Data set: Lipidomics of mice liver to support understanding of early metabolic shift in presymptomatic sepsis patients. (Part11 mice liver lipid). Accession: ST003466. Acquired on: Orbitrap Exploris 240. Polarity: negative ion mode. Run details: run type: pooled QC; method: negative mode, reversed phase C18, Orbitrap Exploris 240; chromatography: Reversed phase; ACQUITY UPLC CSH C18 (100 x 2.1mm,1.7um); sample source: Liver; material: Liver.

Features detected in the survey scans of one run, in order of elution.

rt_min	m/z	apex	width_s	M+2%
2.97	746.045	1.6e6	10	-
2.97	745.048	1.2e6	10	-
2.97	655.068	8.1e5	7	-
2.97	781.092	2.5e5	5	-
2.97	740.015	2.0e5	9	-
2.98	991.418	3.9e5	3	52
2.98	757.077	2.1e5	3	-
2.98	767.047	1.7e5	2	-
2.99	711.069	7.7e5	9	56
3.00	935.357	7.5e5	5	52
3.00	482.166	3.7e5	3	-
3.00	709.094	3.4e5	3	-
3.00	710.095	2.8e5	3	-
3.00	484.162	2.0e5	3	-
3.02	505.051	7.3e5	4	33
3.02	631.078	6.5e5	4	80
3.02	791.124	3.2e5	3	-
3.02	467.189	2.9e5	4	-
3.02	473.270	2.7e5	3	-
3.02	658.100	1.7e5	4	53
3.03	373.045	6.2e5	5	18
3.03	355.158	3.7e5	4	-
3.03	299.026	3.7e5	4	-
3.03	374.132	2.7e5	4	-
3.03	431.033	2.4e5	4	-
3.03	954.281	2.0e5	4	78
3.04	641.107	1.1e6	3	38
3.04	384.161	3.5e5	5	-
3.04	416.074	3.2e5	4	-
3.04	418.071	2.7e5	5	-
3.07	219.845	1.7e5	7	-
3.08	341.049	2.3e5	5	-
3.08	757.025	1.6e5	3	-
3.09	651.103	9.8e5	3	33
3.09	210.950	7.2e5	7	-
3.09	861.087	3.2e5	2	68
3.09	785.090	3.0e5	5	60
3.09	299.002	2.7e5	5	-
3.10	709.095	3.7e5	3	-
3.10	633.076	3.5e5	3	-
